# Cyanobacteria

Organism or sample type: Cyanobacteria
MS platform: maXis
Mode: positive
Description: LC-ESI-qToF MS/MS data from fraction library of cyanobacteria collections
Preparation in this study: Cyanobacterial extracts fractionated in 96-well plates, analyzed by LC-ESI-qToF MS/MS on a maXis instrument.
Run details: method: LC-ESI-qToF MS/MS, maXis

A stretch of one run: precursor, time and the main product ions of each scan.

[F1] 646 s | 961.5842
149.0964[5]|224.1684[3]|226.9482[3]
267.0539[3]|280.2068[3]|397.1063[3]
405.1319[4]|506.3751[3]|543.2996[3]
593.7664[3]|616.3091[3]|659.3563[18]
660.3802[6]|705.3426[5]|706.3546[7]
733.6231[3]|771.4834[3]|791.5210[3]
799.5355[5]|800.5587[4]|821.5007[4]
878.5319[3]|915.4324[3]|957.3191[3]
957.4112[4]|957.4873[3]|957.6993[3]
958.7187[6]|959.3174[3]|959.3763[6]
959.4330[4]|959.5212[4]|959.7147[3]
961.5833[100]

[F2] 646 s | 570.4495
152.0318[4]|175.1384[4]|241.1752[4]
248.1232[5]|271.2413[4]|275.1031[4]
285.2398[5]|294.9371[4]|295.1427[4]
295.1769[5]|304.2904[5]|315.1833[4]
335.1201[5]|346.2801[5]|362.9304[5]
383.3192[4]|388.8354[4]|411.3105[5]
527.2866[5]|533.4145[4]|535.4527[4]
535.5724[4]|538.4642[4]|542.3691[4]
552.4641[6]|553.5154[6]|555.4576[4]
567.2839[4]|567.3550[7]|567.5731[5]
568.2324[4]|568.4108[5]|568.4980[4]
570.4477[100]

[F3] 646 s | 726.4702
108.0416[9]|131.0786[9]|270.2163[13]
344.3423[11]|346.3517[9]|374.3802[51]
375.3782[9]|386.3393[20]|388.3552[32]
400.3997[16]|414.3733[18]|416.3791[13]
419.3983[12]|422.3793[17]|423.3825[11]
424.3910[21]|426.2721[9]|466.3992[11]
512.3356[9]|642.4509[10]|680.4470[19]
681.4637[11]|682.4443[19]|683.4509[23]
684.4535[13]|685.4513[16]|722.3556[12]
722.4267[19]|722.5433[13]|723.4344[24]
723.6492[9]|724.3483[16]|724.3696[15]
724.3793[27]|724.4710[65]|726.4713[100]

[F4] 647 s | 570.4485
73.9203[2]|142.9447[2]|152.0367[1]
178.0820[1]|226.9483[1]|227.8755[1]
229.0066[1]|258.2085[2]|265.7235[1]
290.0700[1]|292.0700[2]|304.3007[1]
318.1084[2]|332.3343[2]|362.9242[2]
424.3444[2]|430.9102[1]|445.0951[1]
509.1958[1]|510.4315[1]|526.3088[2]
527.2850[2]|529.4777[2]|536.6689[1]
548.6926[1]|552.4492[2]|553.4742[1]
567.2836[1]|567.3888[2]|568.3834[2]
568.4233[2]|568.4852[3]|570.4475[100]

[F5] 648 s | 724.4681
344.3254[16]|346.3527[12]|349.3681[12]
372.3583[15]|374.3756[50]|375.3889[21]
376.3832[20]|380.3285[16]|382.3507[13]
384.3585[22]|386.3388[17]|387.3508[13]
388.3554[28]|411.3708[15]|412.3578[18]
414.3759[32]|415.3743[26]|416.3584[16]
416.3888[17]|422.3784[34]|423.3829[12]
424.2527[12]|424.3941[21]|680.4428[30]
681.4514[23]|682.4430[22]|684.3429[12]
720.4276[16]|720.5381[41]|721.4818[50]
721.5267[35]|722.3515[14]|722.4340[49]
722.5227[21]|722.5464[17]|724.4720[100]

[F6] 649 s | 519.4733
95.0870[9]|187.0334[7]|199.0945[8]
215.1312[7]|215.9786[8]|236.0474[8]
242.2458[9]|245.1103[8]|270.3142[22]
283.1898[8]|385.1801[8]|395.1693[7]
399.7918[9]|452.1857[7]|470.7441[7]
478.3085[8]|480.5100[7]|485.8516[7]
487.4629[7]|491.2271[8]|507.7509[8]
516.3527[11]|517.2295[8]|517.3627[17]
517.4594[11]|519.4758[100]

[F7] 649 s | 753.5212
110.9635[11]|158.9622[11]|226.9515[18]
249.2311[12]|313.2641[11]|314.2829[11]
372.3712[11]|377.2945[11]|394.9003[13]
398.3685[11]|400.3931[27]|401.3976[21]
410.3658[11]|412.3604[18]|414.3727[45]
416.3921[11]|440.3881[18]|442.3964[23]
444.3815[11]|444.4186[15]|448.3998[12]
458.3790[11]|482.4271[11]|592.4803[16]
620.4752[27]|638.4885[13]|709.3824[14]
749.4688[22]|749.5402[12]|750.3463[34]
750.4757[36]|751.3403[11]|751.3810[13]
751.4844[33]|751.5847[18]|753.5204[100]

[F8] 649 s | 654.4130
101.0163[7]|115.0702[8]|155.0603[7]
163.0440[6]|168.0939[7]|253.1741[7]
266.1910[7]|344.3287[44]|345.3306[25]
346.3442[80]|347.3508[34]|348.3548[15]
358.3515[9]|384.2276[7]|384.3637[11]
397.0907[7]|448.3932[6]|482.2785[7]
519.4643[7]|530.3621[7]|577.5165[7]
596.2958[9]|614.4034[7]|614.4703[8]
638.5473[6]|650.3886[11]|651.3873[20]
651.4368[14]|651.5046[15]|652.4116[100]
652.5109[8]|652.5833[10]|652.6165[10]
654.4113[58]

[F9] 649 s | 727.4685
348.3645[17]|360.1020[12]|374.3774[52]
375.3814[31]|376.3934[12]|380.3343[19]
384.3625[14]|386.3403[17]|386.3828[13]
388.3596[22]|400.3977[17]|414.3717[21]
415.3710[12]|416.3853[18]|418.3999[13]
419.4037[14]|420.4260[12]|422.3788[28]
423.3752[12]|424.3975[33]|425.3939[14]
428.4006[18]|438.4108[12]|598.5065[18]
681.4556[13]|682.3472[12]|683.4534[16]
684.3431[12]|684.4343[16]|723.4374[20]
723.4952[37]|724.3423[16]|724.4795[91]
725.3494[13]|725.4744[70]|727.4656[100]

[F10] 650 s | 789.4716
243.0846[4]|257.2097[5]|277.2310[3]
294.2512[3]|317.2115[7]|318.2223[3]
393.1582[3]|396.3625[3]|398.3700[4]
417.3671[3]|427.3964[3]|428.4259[3]
441.2456[11]|441.3997[3]|442.2545[8]
454.4005[3]|484.4179[3]|497.3014[8]
521.3105[9]|522.3116[4]|535.2845[3]
686.3530[3]|702.3850[3]|721.1848[3]
721.4849[100]|721.5891[4]|722.4885[44]
723.4882[9]|723.6633[3]|724.4996[5]
743.4721[5]|785.5139[3]|786.4565[8]
787.3666[3]|787.4503[6]|789.4712[7]

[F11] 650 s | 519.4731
133.0819[8]|161.1259[7]|227.1073[7]
237.2477[9]|264.2538[10]|270.3120[23]
271.3235[7]|317.9100[7]|350.8878[8]
444.2351[9]|447.3910[8]|457.7896[7]
461.4035[8]|464.3066[9]|477.3134[13]
481.2435[7]|485.2554[8]|503.4506[10]
516.3214[8]|517.2142[14]|517.3689[14]
517.4627[18]|519.4751[100]

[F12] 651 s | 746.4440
105.0689[12]|132.0851[14]|157.1017[14]
169.0850[11]|246.1835[14]|370.3484[14]
372.3571[17]|398.3780[28]|400.3914[37]
401.3995[19]|402.4188[11]|406.3289[12]
412.3577[15]|424.3948[14]|426.4119[16]
436.3672[17]|437.3568[14]|438.3714[24]
439.3842[15]|440.1938[15]|440.2641[12]
440.3900[74]|441.1846[15]|441.3910[33]
442.4033[36]|443.4029[21]|444.3758[16]
444.4217[29]|468.4240[13]|704.4120[13]
742.4075[24]|743.4277[32]|744.2217[12]
744.4351[58]|744.5624[36]|746.4388[100]
